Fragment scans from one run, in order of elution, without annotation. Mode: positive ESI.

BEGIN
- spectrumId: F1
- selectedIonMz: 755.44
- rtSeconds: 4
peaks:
Peak: 549.579 / 0.03
Peak: 571.465 / 0.25
Peak: 572.554 / 0.09
Peak: 695.453 / 1.00
Peak: 696.441 / 0.35
END

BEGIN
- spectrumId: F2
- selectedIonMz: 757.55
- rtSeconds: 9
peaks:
Peak: 441.408 / 0.01
Peak: 551.545 / 0.05
Peak: 552.527 / 0.02
Peak: 573.418 / 0.20
Peak: 574.559 / 0.07
Peak: 697.438 / 1.00
Peak: 698.458 / 0.32
Peak: 699.469 / 0.02
END

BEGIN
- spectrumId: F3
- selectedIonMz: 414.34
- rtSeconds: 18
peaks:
Peak: 171.052 / 0.08
Peak: 172.093 / 0.01
Peak: 189.106 / 0.11
Peak: 301.247 / 1.00
Peak: 302.186 / 0.17
Peak: 303.335 / 0.02
Peak: 320.294 / 0.02
Peak: 321.377 / 0.03
END

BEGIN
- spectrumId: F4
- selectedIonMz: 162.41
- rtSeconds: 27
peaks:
Peak: 59.980 / 1.00
Peak: 60.929 / 0.04
Peak: 84.979 / 0.08
Peak: 102.112 / 0.38
Peak: 103.054 / 1.00
Peak: 104.047 / 0.05
END

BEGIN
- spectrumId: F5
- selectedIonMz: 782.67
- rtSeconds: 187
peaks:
Peak: 577.453 / 0.05
Peak: 578.672 / 0.01
Peak: 598.865 / 0.04
Peak: 599.572 / 0.29
Peak: 600.535 / 0.11
Peak: 721.420 / 0.01
Peak: 722.672 / 0.18
Peak: 723.507 / 1.00
Peak: 724.467 / 0.32
END

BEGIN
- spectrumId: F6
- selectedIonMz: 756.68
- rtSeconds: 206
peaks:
Peak: 441.089 / 0.02
Peak: 478.540 / 0.01
Peak: 551.638 / 0.05
Peak: 552.558 / 0.01
Peak: 572.493 / 0.05
Peak: 573.464 / 0.26
Peak: 574.564 / 0.09
Peak: 695.378 / 0.03
Peak: 696.600 / 0.27
Peak: 697.500 / 1.00
Peak: 698.441 / 0.29
END

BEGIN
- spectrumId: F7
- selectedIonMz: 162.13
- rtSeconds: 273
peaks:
Peak: 60.036 / 1.00
Peak: 61.071 / 0.07
Peak: 71.910 / 0.01
Peak: 84.937 / 0.05
Peak: 101.028 / 0.06
Peak: 101.988 / 0.32
Peak: 103.058 / 0.99
Peak: 104.049 / 0.04
END

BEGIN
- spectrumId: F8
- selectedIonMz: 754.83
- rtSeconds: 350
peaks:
Peak: 441.232 / 0.01
Peak: 549.545 / 0.03
Peak: 550.694 / 0.01
Peak: 571.536 / 0.31
Peak: 572.545 / 0.13
Peak: 693.617 / 0.01
Peak: 694.680 / 0.13
Peak: 695.477 / 1.00
Peak: 696.538 / 0.36
Peak: 712.807 / 0.01
END

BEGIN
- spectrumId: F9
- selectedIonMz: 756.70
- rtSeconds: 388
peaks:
Peak: 441.381 / 0.01
Peak: 500.348 / 0.01
Peak: 551.547 / 0.05
Peak: 552.574 / 0.01
Peak: 571.705 / 0.02
Peak: 572.754 / 0.07
Peak: 573.522 / 0.19
Peak: 574.562 / 0.05
Peak: 695.708 / 0.04
Peak: 696.500 / 0.24
Peak: 697.487 / 1.00
Peak: 698.412 / 0.20
END

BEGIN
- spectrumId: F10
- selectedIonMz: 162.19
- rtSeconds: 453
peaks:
Peak: 60.015 / 1.00
Peak: 61.089 / 0.06
Peak: 84.936 / 0.06
Peak: 101.123 / 0.03
Peak: 102.079 / 0.38
Peak: 102.973 / 0.95
Peak: 104.014 / 0.04
END

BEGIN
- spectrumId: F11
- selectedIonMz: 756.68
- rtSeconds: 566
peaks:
Peak: 441.373 / 0.02
Peak: 500.560 / 0.01
Peak: 551.570 / 0.05
Peak: 552.511 / 0.01
Peak: 571.596 / 0.02
Peak: 572.727 / 0.06
Peak: 573.547 / 0.22
Peak: 574.583 / 0.08
Peak: 695.498 / 0.02
Peak: 696.651 / 0.32
Peak: 697.508 / 1.00
Peak: 698.488 / 0.23
END

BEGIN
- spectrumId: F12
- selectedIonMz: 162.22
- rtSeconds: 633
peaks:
Peak: 59.931 / 1.00
Peak: 60.948 / 0.08
Peak: 84.981 / 0.08
Peak: 102.129 / 0.39
Peak: 103.053 / 1.00
Peak: 104.041 / 0.07
END

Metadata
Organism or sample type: Mus musculus
Instrument: LTQ FT
Preparation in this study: Tissue sections analysed by nanospray desorption electrospray ionization (nanoDESI) on LTQ FT with data-dependent acquisition; various spray solvents (methanol, acetonitrile, acetone, ethyl acetate) and m/z ranges.
This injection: time: embryonic day 12.5; material: limb tissue section
Study: mouse embryo tissue section nanoDESI data dependent collection
